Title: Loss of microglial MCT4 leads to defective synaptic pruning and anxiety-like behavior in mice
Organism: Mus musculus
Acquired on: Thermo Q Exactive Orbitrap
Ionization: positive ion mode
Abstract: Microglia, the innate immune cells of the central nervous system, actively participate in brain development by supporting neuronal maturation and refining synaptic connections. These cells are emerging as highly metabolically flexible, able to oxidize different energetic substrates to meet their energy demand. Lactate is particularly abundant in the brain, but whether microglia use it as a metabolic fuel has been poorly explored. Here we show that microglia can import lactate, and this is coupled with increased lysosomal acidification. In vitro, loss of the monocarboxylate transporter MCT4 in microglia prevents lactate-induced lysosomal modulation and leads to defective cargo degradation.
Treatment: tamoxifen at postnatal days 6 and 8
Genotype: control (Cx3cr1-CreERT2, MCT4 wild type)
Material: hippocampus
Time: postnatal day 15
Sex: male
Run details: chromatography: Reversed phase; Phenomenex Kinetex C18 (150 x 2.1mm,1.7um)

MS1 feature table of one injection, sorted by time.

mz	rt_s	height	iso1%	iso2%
135.946	29	2.9e4	-	-
112.520	29	6.7e4	-	-
141.953	29	5.8e4	-	-
89.504	29	5.6e4	-	-
151.983	29	4.8e4	-	-
188.458	29	4.7e4	-	-
170.958	29	4.2e4	-	-
122.096	29	4.1e4	-	-
157.029	29	3.8e4	-	-
168.010	29	3.8e4	-	-
159.102	29	2.8e4	-	-
68.993	29	3.6e5	-	-
100.033	29	2.0e5	-	-
111.023	29	6.8e4	-	-
130.492	29	5.0e4	-	-
189.980	29	3.2e4	-	-
85.028	29	3.0e4	-	-
110.024	30	2.0e5	-	-
133.975	30	8.0e4	-	-
231.971	30	4.6e4	-	-
181.084	30	3.6e4	-	-
124.087	30	3.5e4	-	-
249.970	30	3.5e4	-	-
117.970	30	2.8e4	-	-
126.537	30	2.7e4	-	-
228.232	30	2.3e4	-	-
93.015	30	5.8e4	-	-
183.138	30	4.0e4	-	-
111.081	30	3.7e4	-	-
215.016	30	3.5e4	-	-
199.169	30	3.4e4	-	-
161.973	31	2.8e4	-	-
102.037	31	1.3e5	-	-
90.529	31	9.3e4	-	-
103.532	31	4.7e4	-	-
67.996	31	3.7e4	-	-
197.154	31	3.6e4	-	-
185.154	31	3.5e4	-	-
107.950	31	3.2e4	-	-
187.964	32	5.1e4	-	-
224.996	32	4.3e4	-	-
104.532	32	4.1e4	-	-
206.938	32	3.8e4	-	-
131.011	32	3.0e4	-	-
250.147	32	2.6e4	-	-
211.132	32	4.2e4	-	-
125.003	32	4.0e4	-	-
99.516	32	3.9e4	-	-
141.979	32	2.7e4	-	-
72.937	32	2.5e5	-	-
261.917	32	4.0e4	-	-
116.524	33	5.5e4	-	-
155.001	33	4.9e4	-	-
112.510	33	4.1e4	-	-
182.979	33	1.1e5	-	-
125.964	33	7.2e4	-	-
131.969	33	4.8e4	-	-
166.991	33	4.7e4	-	-
139.999	33	4.0e4	-	-
275.960	33	4.0e4	-	-
200.991	33	3.1e4	-	-
154.984	33	1.5e5	-	-
182.996	33	4.9e4	-	-
140.951	33	4.3e4	-	-
94.521	33	4.1e4	-	-
140.982	33	3.6e4	-	-
93.602	34	7.2e5	-	-
85.089	34	5.7e5	-	-
265.145	34	3.2e5	-	-
305.148	34	2.7e5	-	-
82.022	34	2.3e5	-	-
267.143	34	1.4e5	-	-
140.962	34	1.4e5	-	-
154.996	34	1.3e5	-	-
133.974	34	1.2e5	-	-
89.008	34	1.2e5	-	-
307.144	34	9.4e4	-	-
102.617	34	7.1e4	-	-
85.590	34	6.9e4	-	-
143.959	34	6.1e4	-	-
106.029	34	4.6e4	-	-
111.537	34	4.5e4	-	-
125.972	34	4.3e4	-	-
119.025	34	3.1e4	-	-
72.937	34	2.9e5	-	-
96.961	34	1.7e5	-	-
147.163	34	1.7e5	-	-
154.984	34	1.6e5	-	-
305.900	34	1.4e5	-	-
182.977	34	1.3e5	-	-
71.073	34	1.3e5	-	-
182.992	34	1.1e5	-	-
158.972	34	9.0e4	-	-
130.978	34	7.7e4	-	-
141.953	34	6.3e4	-	-
133.979	34	5.1e4	-	-
70.065	34	5.0e4	-	-
137.000	34	4.6e4	-	-
183.982	34	4.6e4	-	-
334.175	34	4.5e4	-	-
326.920	34	4.3e4	-	-
100.039	34	3.9e4	-	-
318.886	34	3.8e4	-	-
212.001	34	3.6e4	-	-
240.032	34	3.5e4	-	-
188.979	34	3.3e4	-	-
73.586	34	6.6e5	-	-
65.073	34	6.3e5	-	-
202.228	34	2.3e5	-	-
160.181	34	2.1e5	-	-
210.085	34	1.9e5	-	-
246.090	34	1.3e5	-	-
183.986	34	1.2e5	-	-
168.147	34	7.8e4	-	-
187.192	34	6.6e4	-	-
75.092	34	6.5e4	-	-
131.979	34	4.9e4	-	-
208.087	35	4.3e5	-	-
68.993	35	3.8e5	-	-
188.212	35	9.3e4	-	-
90.009	35	3.9e5	-	-
141.953	35	7.1e4	-	-
218.223	35	7.4e4	-	-
169.046	36	7.4e5	-	-
296.965	36	7.3e5	15	10
91.542	36	6.5e5	-	-
203.007	36	6.5e5	-	-
142.052	36	4.2e5	-	-
105.003	36	3.7e5	-	-
149.597	36	3.2e5	-	-
239.967	36	3.1e5	-	-
273.949	36	3.0e5	-	-
119.036	36	2.9e5	-	-
165.067	36	2.9e5	-	-
120.033	36	2.6e5	-	-
179.991	36	2.4e5	-	-
86.993	36	2.0e5	-	-
280.993	36	1.9e5	-	-
257.977	36	1.7e5	-	-
180.062	36	1.6e5	-	-
144.957	36	1.5e5	-	-
139.035	36	1.4e5	-	-
91.006	36	1.4e5	-	-
95.542	36	1.4e5	-	-
92.043	36	1.3e5	-	-
165.051	36	1.3e5	-	-
244.947	36	1.3e5	-	-
194.060	36	1.2e5	-	-
152.033	36	1.1e5	-	-
162.967	36	1.1e5	-	-
68.982	36	1.1e5	-	-
142.035	36	1.0e5	-	-
182.962	36	9.6e4	-	-
80.034	36	8.7e4	-	-
323.926	36	8.7e4	-	-
102.038	36	8.5e4	-	-
177.996	36	7.7e4	-	-
86.096	36	7.7e4	-	-
232.923	36	7.3e4	-	-
143.959	36	5.5e4	-	-
132.066	36	5.5e4	-	-
121.958	36	5.0e4	-	-
95.546	36	7.3e5	-	-
184.986	36	5.5e5	-	-
111.010	36	5.3e5	-	-
185.984	36	5.1e5	-	-
103.050	36	4.9e5	-	-
190.979	36	4.6e5	-	-
114.558	36	4.3e5	-	-
84.038	36	3.6e5	-	-
207.986	36	3.3e5	-	-
272.941	36	1.7e5	-	-
155.502	36	1.6e5	-	-
122.520	36	1.5e5	-	-
157.046	36	1.5e5	-	-
126.595	36	1.5e5	-	-
215.993	36	1.4e5	-	-
167.964	36	1.3e5	-	-
171.044	36	1.0e5	-	-
96.535	36	1.0e5	-	-
146.497	36	9.6e4	-	-
99.044	36	9.2e4	-	-
205.004	36	7.5e4	-	-
225.996	36	6.7e4	-	-
282.900	36	6.6e4	-	-
101.509	36	5.7e4	-	-
149.953	36	3.1e5	-	-
192.976	36	2.6e5	-	-
109.076	36	2.2e5	-	-
90.507	36	1.9e5	-	-
194.975	36	1.7e5	-	-
169.960	36	1.0e5	-	-
115.557	36	6.5e4	-	-
139.098	37	7.2e4	-	-
174.160	37	6.2e4	-	-
133.097	37	6.3e5	-	-
121.069	37	6.2e5	-	-
188.176	37	5.8e5	-	-
112.555	37	5.3e5	-	-
227.114	37	5.2e5	-	-
298.097	37	4.7e5	-	-
116.071	37	4.0e5	-	-
129.102	37	3.5e5	-	-
198.088	37	3.1e5	-	-
200.076	37	2.4e5	-	-
241.129	37	2.1e5	-	-
224.103	37	1.7e5	-	-
163.084	37	1.7e5	-	-
144.102	37	1.4e5	-	-
298.187	37	9.5e4	-	-
136.062	37	9.1e4	-	-
110.071	37	5.3e5	-	-
161.129	37	4.8e5	-	-
288.919	37	1.8e5	-	-
220.935	37	1.7e5	-	-
204.957	37	1.2e5	-	-
193.974	37	1.0e5	-	-
124.096	37	8.8e4	-	-
178.059	38	7.0e5	-	-
223.025	38	6.3e5	-	-
304.895	38	5.6e5	-	-
205.155	38	4.7e5	-	-
200.041	38	4.3e5	-	-
388.856	38	3.9e5	-	-
197.101	38	3.4e5	-	-
236.907	38	3.0e5	-	-
252.882	38	2.8e5	-	-
456.843	38	2.7e5	-	-
540.805	38	2.1e5	-	-
374.973	38	1.9e5	-	-
246.181	38	1.9e5	-	-
185.069	38	1.7e5	-	-
196.878	38	1.6e5	-	-
229.155	38	1.4e5	-	-
65.061	38	1.4e5	-	-
112.896	38	1.0e5	-	-
158.964	38	7.4e5	-	-
310.913	38	7.0e5	-	-
378.900	38	6.0e5	-	-
698.773	38	5.8e5	-	-
336.843	38	5.7e5	-	-
614.811	38	5.5e5	-	-
352.816	38	4.8e5	-	-
480.834	38	4.7e5	-	-
231.989	38	4.7e5	-	-
213.075	38	4.5e5	-	-
530.849	38	4.5e5	-	-
268.855	38	4.0e5	-	-
235.057	38	3.8e5	-	-
404.830	38	3.7e5	-	-
472.817	38	3.4e5	-	-
194.033	38	3.3e5	-	-
446.888	38	3.2e5	-	-
396.872	38	2.8e5	-	-
488.791	38	2.6e5	-	-
682.798	38	2.6e5	-	-
598.837	38	2.4e5	-	-
556.779	38	2.1e5	-	-
420.804	38	1.9e5	-	-
367.964	38	1.6e5	-	-
504.765	38	1.6e5	-	-
624.767	38	1.4e5	-	-
284.137	38	1.3e5	-	-
284.002	38	1.1e5	-	-
338.841	38	1.1e5	-	-
166.951	38	8.9e4	-	-
412.846	38	7.3e5	-	-
86.909	38	4.0e5	-	-
328.885	38	3.9e5	-	-
265.112	38	3.3e5	-	-
201.089	38	3.0e5	-	-
108.949	38	2.9e5	-	-
251.031	38	2.6e5	-	-
151.951	39	5.4e5	-	-
187.031	39	6.9e5	-	-
151.048	39	6.3e5	-	-
223.075	39	6.0e5	-	-
123.515	39	5.5e5	-	-
451.964	39	5.0e5	-	-
430.012	39	4.8e5	-	-
331.070	39	4.3e5	-	-
152.032	39	4.2e5	-	-
420.015	39	4.0e5	-	-
399.145	39	3.9e5	-	-
419.088	39	3.9e5	-	-
347.044	39	3.9e5	-	-
304.997	39	3.7e5	-	-
120.966	39	2.7e5	-	-
171.076	40	7.2e5	-	-
501.066	40	7.2e5	-	-
132.520	40	7.0e5	-	-
288.992	40	6.9e5	-	-
541.018	40	6.9e5	-	-
80.050	40	6.6e5	-	-
664.035	40	6.1e5	-	-
231.065	40	6.0e5	-	-
642.086	40	5.6e5	-	-
539.052	40	4.8e5	-	-
261.994	40	4.5e5	-	-
400.028	40	4.4e5	-	-
68.050	40	4.4e5	-	-
416.004	40	4.2e5	-	-
561.004	40	4.2e5	-	-
253.032	40	4.1e5	-	-
180.506	40	4.0e5	-	-
272.091	40	3.9e5	-	-
555.026	40	3.5e5	-	-
680.000	40	3.5e5	-	-
110.027	40	3.4e5	-	-
554.986	40	3.4e5	-	-
330.010	40	3.3e5	-	-
288.096	40	3.2e5	-	-
544.102	40	3.0e5	-	-
117.066	40	2.1e5	-	-
149.058	40	5.9e5	-	-
108.011	40	5.7e5	-	-
345.982	40	5.7e5	-	-
165.509	40	5.4e5	-	-
127.022	40	5.2e5	-	-
539.108	40	5.0e5	-	-
289.079	40	4.8e5	-	-
216.063	40	4.5e5	-	-
288.983	40	4.5e5	-	-
626.081	40	3.9e5	-	-
131.034	40	3.8e5	-	-
650.116	40	3.6e5	-	-
452.009	40	3.4e5	-	-
283.045	40	3.4e5	-	-
309.088	40	3.1e5	-	-
489.114	40	2.0e5	-	-
173.495	40	5.6e5	-	-
191.103	40	5.5e5	-	-
214.051	40	3.3e5	-	-
125.000	40	2.4e5	-	-
533.074	40	1.8e5	-	-
122.027	40	7.2e5	-	-
315.143	40	6.0e5	-	-
115.050	40	5.6e5	-	-
420.072	40	4.4e5	-	-
157.061	40	4.3e5	-	-
295.057	40	3.8e5	-	-
223.006	40	3.7e5	-	-
158.962	40	3.5e5	-	-
110.522	40	3.2e5	-	-
445.975	40	2.8e5	-	-
218.973	40	2.7e5	-	-
449.074	40	2.6e5	-	-
447.067	40	1.7e5	-	-
99.044	40	1.7e5	-	-
110.988	40	1.6e5	-	-
276.119	41	5.5e5	-	-
112.007	41	4.9e5	-	-
167.049	41	4.8e5	-	-
121.012	41	3.5e5	-	-
246.022	41	3.5e5	-	-
127.019	41	3.0e5	-	-
87.055	41	2.9e5	-	-
427.095	41	2.6e5	-	-
235.093	41	2.0e5	-	-
346.040	41	1.9e5	-	-
311.022	41	1.9e5	-	-
274.092	41	4.8e5	-	-
326.994	41	4.5e5	-	-
292.102	41	3.8e5	-	-
279.048	41	3.8e5	-	-
283.019	41	3.3e5	-	-
457.166	41	3.1e5	-	-
320.960	41	2.9e5	-	-
201.991	41	2.9e5	-	-
664.118	41	2.3e5	-	-
207.998	41	2.1e5	-	-
123.515	41	7.3e5	-	-
204.995	41	5.6e5	-	-
386.026	41	5.1e5	-	-
159.051	41	3.5e5	-	-
237.956	41	3.2e5	-	-
318.945	41	1.9e5	-	-
325.043	42	6.3e5	-	-
231.097	42	2.9e5	-	-
496.107	42	2.6e5	-	-
174.088	42	2.5e5	-	-
97.076	42	1.8e5	-	-
656.138	42	6.9e5	-	-
245.077	42	6.3e5	-	-
104.053	42	6.2e5	-	-
196.013	42	5.8e5	-	-
145.097	42	5.7e5	-	-
233.059	42	5.7e5	-	-
85.028	42	5.6e5	-	-
76.021	42	5.4e5	-	-
233.113	42	5.3e5	-	-
195.521	42	5.2e5	-	-
217.130	42	5.1e5	-	-
137.516	42	4.9e5	-	-
400.157	42	4.6e5	-	-
224.128	42	4.6e5	-	-
231.170	42	4.6e5	-	-
175.002	42	4.5e5	-	-
282.120	42	4.4e5	-	-
278.125	42	3.9e5	-	-
